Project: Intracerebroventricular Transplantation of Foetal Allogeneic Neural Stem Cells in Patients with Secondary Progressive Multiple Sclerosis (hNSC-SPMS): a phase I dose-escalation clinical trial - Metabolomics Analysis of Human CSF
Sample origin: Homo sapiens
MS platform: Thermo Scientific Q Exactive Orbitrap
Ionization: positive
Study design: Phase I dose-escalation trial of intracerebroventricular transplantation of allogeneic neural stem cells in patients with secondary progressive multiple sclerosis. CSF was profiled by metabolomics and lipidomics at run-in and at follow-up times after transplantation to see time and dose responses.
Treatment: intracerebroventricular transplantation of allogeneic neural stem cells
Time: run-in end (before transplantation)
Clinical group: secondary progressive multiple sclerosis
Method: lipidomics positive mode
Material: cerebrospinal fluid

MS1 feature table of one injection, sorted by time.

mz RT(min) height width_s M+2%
222.065 3.42 1.9e4 10 -
517.211 3.42 1.7e4 5 -
260.092 3.42 1.6e4 8 -
647.459 3.44 1.2e5 7 -
279.123 3.44 2.9e4 44 -
424.218 3.44 2.4e4 57 -
684.613 3.46 4.8e4 5 -
471.214 3.46 4.0e4 63 -
363.157 3.46 3.9e4 60 -
738.592 3.46 3.1e4 21 -
1129.318 3.48 4.4e4 5 -
265.143 3.50 2.7e4 112 -
239.076 3.50 2.4e4 40 -
155.118 3.50 1.8e4 12 -
184.133 3.50 1.8e4 52 -
128.107 3.50 1.7e4 9 -
660.614 3.52 1.3e5 14 -
727.682 3.52 7.3e4 20 -
1204.335 3.52 3.8e4 9 -
203.063 3.52 2.9e4 34 -
685.637 3.55 2.9e4 18 -
239.101 3.55 2.3e4 33 -
202.067 3.55 1.9e4 81 -
399.178 3.57 3.0e5 98 -
674.630 3.57 4.2e4 17 -
382.171 3.57 4.2e4 59 -
740.677 3.57 3.4e4 5 -
699.650 3.57 2.5e4 17 -
441.190 3.57 1.9e4 34 -
331.284 3.59 1.9e4 38 -
768.707 3.61 5.6e4 12 -
782.723 3.63 6.1e4 5 -
804.711 3.63 5.0e4 16 48
547.225 3.63 2.4e4 89 -
297.243 3.63 1.7e4 53 -
460.128 3.63 1.6e4 27 -
796.739 3.65 1.1e5 7 -
822.754 3.65 4.2e4 12 -
312.326 3.65 2.8e4 94 -
156.042 3.65 2.4e4 31 -
441.225 3.68 1.7e5 98 -
381.167 3.68 1.6e5 65 -
769.674 3.68 1.2e5 18 28
489.225 3.68 1.0e5 69 -
810.755 3.68 6.5e4 7 -
612.985 3.68 3.6e4 73 -
257.168 3.68 3.2e4 130 -
559.494 3.68 2.8e4 29 -
480.927 3.68 2.8e4 81 -
382.949 3.68 2.7e4 48 -
710.962 3.68 2.4e4 57 -
311.314 3.68 2.1e4 69 -
551.503 3.68 1.6e4 10 -
452.395 3.68 1.6e4 48 -
268.998 3.70 2.1e5 107 -
284.972 3.70 2.1e5 50 -
824.770 3.70 1.0e5 7 -
300.946 3.70 8.6e4 48 -
448.979 3.70 8.1e4 57 -
530.982 3.70 7.9e4 48 -
433.005 3.70 6.1e4 72 -
902.817 3.70 5.8e4 5 -
464.953 3.70 5.8e4 61 -
546.956 3.70 5.7e4 53 -
850.785 3.70 5.2e4 5 -
838.786 3.70 4.3e4 9 -
136.940 3.70 3.1e4 82 -
628.959 3.70 3.0e4 47 -
597.011 3.70 2.9e4 70 -
694.988 3.70 2.8e4 39 -
453.225 3.70 2.6e4 35 -
531.272 3.70 2.6e4 59 -
679.014 3.70 1.9e4 25 -
372.319 3.70 1.8e4 9 -
160.133 3.70 1.7e4 73 -
208.133 3.70 1.6e4 25 -
546.400 3.70 1.4e4 34 -
202.969 3.72 7.0e4 48 -
515.008 3.72 6.4e4 69 -
852.801 3.72 5.7e4 5 -
968.770 3.72 5.4e4 9 -
366.976 3.72 4.0e4 56 -
218.943 3.72 3.9e4 56 -
316.920 3.72 2.8e4 82 -
661.358 3.72 2.4e4 65 -
644.933 3.72 1.8e4 29 -
279.232 3.72 1.7e4 33 -
260.928 3.72 1.5e4 10 -
444.151 3.72 1.4e4 13 -
341.175 3.74 8.0e4 87 -
880.832 3.74 2.6e4 10 -
937.861 3.76 9.2e4 18 35
527.320 3.76 7.7e4 87 -
184.189 3.76 7.5e4 89 -
442.228 3.76 4.9e4 61 -
340.349 3.76 3.7e4 99 -
613.165 3.76 1.8e4 8 -
257.267 3.79 2.0e5 87 -
285.298 3.79 1.4e5 87 -
192.110 3.79 6.8e4 87 -
972.899 3.79 6.5e4 16 39
394.180 3.79 5.0e4 85 -
161.096 3.79 3.2e4 98 -
449.273 3.79 2.9e4 81 -
351.002 3.79 2.5e4 89 -
493.408 3.79 1.8e4 22 -
230.175 3.81 1.7e4 29 -
155.118 3.81 1.6e4 26 -
523.188 3.81 1.6e4 22 -
201.160 3.81 1.4e4 7 -
671.243 3.81 1.2e4 17 -
1116.995 3.83 2.3e4 10 -
167.118 3.83 1.4e4 20 -
135.084 3.83 1.2e4 17 -
562.930 3.85 3.4e4 56 -
431.243 3.87 1.2e5 83 -
448.269 3.87 9.9e4 85 -
297.290 3.87 1.5e4 29 -
401.160 3.87 1.3e4 8 -
155.107 3.87 1.1e4 8 -
457.199 3.89 2.1e4 40 -
302.305 3.89 2.0e4 70 -
762.457 3.89 1.8e4 53 -
1286.187 3.89 1.8e4 12 -
252.131 3.89 1.5e4 17 -
413.192 3.92 1.3e4 16 -
379.202 3.92 1.1e4 8 -
172.097 3.92 1.1e4 13 -
226.180 3.94 4.7e4 103 -
189.091 3.94 1.3e4 12 -
181.170 3.94 1.3e4 16 -
420.246 3.96 1.0e5 87 -
480.323 3.96 3.5e4 91 -
467.243 3.96 2.9e4 72 -
526.282 3.96 2.8e4 73 -
174.149 3.96 2.3e4 23 -
142.123 3.96 2.1e4 72 -
248.051 3.96 2.1e4 61 -
144.138 3.96 1.6e4 16 -
154.123 3.96 1.6e4 26 -
240.232 3.96 1.5e4 12 -
202.180 3.98 2.8e4 47 -
419.207 3.98 1.8e4 63 -
1285.184 3.98 1.5e4 12 -
764.178 3.98 1.4e4 14 -
420.319 3.98 1.4e4 18 -
231.068 3.98 1.4e4 10 -
792.964 3.98 1.3e4 12 -
227.201 3.98 1.3e4 20 -
316.321 4.00 4.0e4 50 -
344.353 4.02 1.9e4 29 -
421.250 4.02 1.7e4 48 -
329.175 4.02 1.4e4 8 -
322.319 4.02 1.2e4 9 -
401.232 4.07 3.1e4 81 -
414.185 4.07 1.8e4 33 -
468.215 4.09 1.6e4 18 -
540.447 4.09 1.3e4 21 -
768.411 4.11 1.8e4 26 -
136.084 4.11 1.5e4 23 -
722.507 4.11 1.2e4 10 -
412.189 4.13 5.2e4 60 -
432.247 4.13 2.6e4 68 -
401.159 4.13 1.6e4 17 -
340.358 4.13 1.5e4 30 -
205.004 4.15 4.1e4 82 -
538.317 4.18 3.1e4 85 -
343.295 4.18 1.4e4 16 -
493.167 4.18 1.2e4 9 -
449.149 4.18 1.2e4 17 -
613.164 4.20 1.6e4 21 -
450.249 4.22 2.8e4 74 -
227.083 4.22 2.5e4 66 -
501.233 4.24 3.7e4 44 -
468.265 4.24 2.6e4 69 -
444.150 4.24 2.3e4 44 -
679.367 4.24 1.8e4 38 -
431.069 4.24 1.8e4 36 -
396.175 4.24 1.6e4 27 -
413.232 4.26 3.6e4 87 -
261.148 4.26 2.6e4 96 -
176.023 4.26 2.3e4 34 -
454.236 4.26 1.8e4 36 -
438.141 4.26 1.7e4 42 -
183.113 4.26 1.5e4 17 -
220.103 4.28 5.9e4 98 -
201.072 4.28 2.6e4 79 -
498.249 4.28 1.8e4 61 -
261.130 4.28 1.8e4 43 -
210.121 4.31 2.2e5 89 -
135.081 4.31 1.3e5 90 -
173.096 4.31 4.6e4 90 -
438.276 4.31 4.5e4 89 -
263.152 4.31 4.4e4 47 -
203.093 4.31 3.5e4 48 -
221.098 4.31 2.2e4 55 -
241.173 4.31 1.9e4 68 -
669.221 4.31 1.7e4 29 -
181.170 4.31 1.4e4 20 -
526.317 4.33 2.1e5 86 -
436.234 4.33 1.5e5 85 -
130.159 4.33 1.4e5 104 -
243.119 4.33 5.1e4 47 -
720.410 4.33 4.2e4 77 -
154.142 4.33 3.8e4 142 -
313.144 4.33 2.9e4 126 -
394.346 4.33 1.7e4 46 -
493.408 4.33 1.5e4 23 -
574.316 4.35 7.1e4 79 -
274.274 4.35 6.6e4 108 -
278.128 4.35 4.6e4 51 -
204.116 4.35 3.0e4 39 -
570.458 4.35 2.2e4 83 -
512.416 4.35 2.2e4 86 -
424.363 4.35 2.1e4 64 -
359.186 4.35 1.9e4 48 -
348.099 4.35 1.8e4 20 -
323.077 4.35 1.8e4 8 -
265.124 4.35 1.5e4 20 -
432.237 4.35 1.4e4 18 -
447.100 4.35 1.4e4 39 -
478.192 4.37 2.3e4 51 -
610.184 4.37 2.2e4 57 -
279.232 4.37 1.6e4 23 -
344.104 4.37 1.5e4 26 -
417.131 4.39 3.0e4 51 -
346.101 4.39 2.1e4 35 -
502.236 4.42 3.8e4 56 -
463.163 4.42 3.1e4 49 -
595.202 4.42 2.2e4 35 -
399.347 4.42 2.0e4 10 -
288.253 4.42 1.8e4 64 -
614.484 4.42 1.6e4 8 -
461.290 4.44 1.3e5 89 -
198.205 4.44 1.1e5 99 -
549.235 4.44 2.3e4 35 -
525.189 4.46 3.5e4 66 -
156.158 4.46 3.2e4 89 -
383.222 4.46 2.5e4 81 -
382.949 4.46 2.1e4 30 -
457.199 4.46 1.8e4 18 -
401.196 4.46 1.7e4 27 -
768.411 4.46 1.7e4 14 -
167.154 4.48 8.3e4 153 -
264.148 4.48 5.3e4 47 -
441.176 4.48 4.8e4 44 -
170.154 4.48 4.0e4 98 -
244.191 4.48 2.1e4 78 -
552.208 4.48 1.9e4 46 -
359.029 4.48 1.6e4 22 -
436.342 4.50 2.1e4 25 -
288.066 4.50 2.0e4 43 -
613.164 4.50 1.7e4 7 -
477.189 4.52 5.6e4 53 -
271.051 4.52 5.5e4 73 -
504.208 4.52 3.5e4 80 -
379.131 4.52 2.5e4 65 -
472.132 4.52 1.9e4 10 -
424.217 4.52 1.5e4 10 -
155.154 4.55 3.0e5 90 -
251.164 4.55 2.9e5 96 -
169.170 4.55 2.6e5 91 -
262.150 4.55 2.5e5 47 -
141.139 4.55 1.1e5 89 -
225.196 4.55 5.8e4 111 -
437.139 4.55 5.6e4 53 -
436.145 4.55 4.2e4 43 -
482.405 4.55 3.9e4 48 -
420.265 4.55 3.0e4 77 -
220.170 4.55 2.4e4 70 -
460.128 4.55 2.4e4 40 -
225.209 4.55 2.3e4 55 -
473.290 4.55 2.3e4 68 -
220.139 4.55 2.2e4 43 -
387.180 4.55 2.1e4 64 -
244.114 4.55 1.9e4 8 -
156.138 4.55 1.8e4 68 -
590.426 4.55 1.7e4 13 -
528.323 4.55 1.7e4 61 -
437.273 4.57 2.7e5 85 -
418.222 4.57 1.7e5 89 -
299.164 4.57 6.1e4 87 -
290.269 4.57 4.1e4 116 -
193.007 4.57 4.0e4 35 -
462.294 4.57 3.9e4 83 -
212.037 4.57 3.2e4 40 -
200.165 4.57 3.0e4 100 -
238.105 4.57 3.0e4 43 -
575.320 4.57 2.8e4 73 -
721.414 4.57 2.0e4 59 -
430.244 4.57 2.0e4 9 -
710.962 4.57 1.9e4 14 -
240.103 4.57 1.8e4 30 -
520.185 4.57 1.8e4 63 -
231.068 4.57 1.7e4 30 -
342.337 4.57 1.4e4 10 -
467.262 4.59 1.3e5 86 -
660.353 4.59 5.8e4 79 -
486.276 4.59 5.3e4 82 -
204.020 4.59 4.2e4 77 -
493.259 4.59 2.6e4 74 -
479.186 4.59 2.6e4 49 -
556.442 4.59 1.7e4 10 -
468.390 4.61 2.6e4 91 -
397.142 4.61 2.3e4 66 -
237.041 4.61 1.6e4 34 -
228.020 4.63 5.3e4 78 -
457.153 4.63 2.6e4 40 -
221.135 4.63 1.8e4 31 -
343.295 4.63 1.8e4 26 -
290.082 4.65 9.0e4 65 -
251.128 4.65 8.6e4 96 -
437.237 4.65 3.8e4 72 -
248.035 4.65 2.7e4 74 -
342.178 4.65 2.1e4 69 -
496.421 4.65 2.0e4 22 -
470.135 4.65 1.9e4 51 -
453.117 4.65 1.5e4 8 -
702.400 4.68 3.6e4 73 -
490.316 4.68 3.2e4 83 -
734.390 4.68 2.5e4 73 -
374.233 4.68 1.4e4 8 -
378.218 4.70 7.0e4 83 -
642.343 4.70 6.8e4 85 -
419.226 4.70 4.8e4 81 -
451.120 4.70 4.4e4 48 -
184.170 4.70 4.1e4 95 -
433.108 4.70 2.3e4 38 -
198.185 4.70 2.2e4 76 -
470.090 4.70 1.7e4 27 -
247.051 4.72 2.3e5 72 -
435.142 4.72 1.2e5 56 -
462.161 4.72 8.7e4 52 -
478.138 4.72 4.8e4 40 -
678.364 4.72 4.1e4 82 -
430.259 4.72 4.0e4 93 -
218.010 4.72 2.2e4 34 -
284.186 4.72 2.1e4 69 -
434.113 4.72 1.7e4 9 -
183.113 4.72 1.6e4 10 -
209.201 4.74 4.7e4 145 -
239.101 4.74 3.2e4 36 -
176.023 4.74 2.0e4 8 -
157.170 4.74 1.8e4 8 -
218.070 4.76 2.0e5 36 -
235.122 4.76 1.7e5 8 -
459.187 4.76 1.4e5 46 -
146.154 4.76 1.2e5 49 -
249.254 4.76 1.0e5 8 -
475.164 4.76 8.0e4 17 -
237.101 4.76 7.6e4 8 -
247.114 4.76 7.2e4 34 -
236.073 4.76 6.8e4 8 -
235.238 4.76 6.8e4 6 -
204.090 4.76 5.9e4 44 -
199.039 4.76 5.3e4 10 -
256.184 4.76 5.1e4 35 -
321.080 4.76 4.9e4 4 -
239.126 4.76 4.8e4 35 -
201.108 4.76 4.8e4 5 -
266.145 4.76 4.3e4 39 -
282.123 4.76 4.2e4 16 -
255.103 4.76 3.9e4 5 -
230.248 4.76 3.9e4 135 -
277.133 4.76 3.1e4 5 -
323.077 4.76 3.0e4 18 -
205.067 4.76 2.4e4 44 -
181.029 4.78 3.0e5 5 -
177.044 4.78 2.4e5 6 -
218.107 4.78 2.3e5 6 -
221.123 4.78 2.2e5 43 -
241.086 4.78 2.1e5 6 -
263.134 4.78 1.9e5 5 -
165.051 4.78 1.9e5 5 -
225.109 4.78 1.8e5 6 -
185.083 4.78 1.7e5 5 -
237.138 4.78 1.7e5 6 -
140.986 4.78 1.7e5 6 -
260.154 4.78 1.7e5 6 -
175.064 4.78 1.7e5 6 -
140.002 4.78 1.6e5 6 -
159.033 4.78 1.6e5 6 -
161.066 4.78 1.5e5 6 -
301.045 4.78 1.5e5 4 -
342.071 4.78 1.4e5 4 -
177.080 4.78 1.3e5 6 -
158.049 4.78 1.3e5 6 -
217.111 4.78 1.3e5 5 -
279.184 4.78 1.2e5 6 -
326.094 4.78 1.2e5 4 -
277.169 4.78 1.1e5 6 -
241.036 4.78 1.0e5 6 -
160.017 4.78 9.8e4 8 -
180.045 4.78 9.7e4 6 -
319.055 4.78 9.6e4 5 -
319.018 4.78 9.4e4 5 -
216.091 4.78 9.3e4 6 -
279.112 4.78 9.3e4 6 -
379.075 4.78 9.2e4 5 -
143.055 4.78 8.9e4 6 -
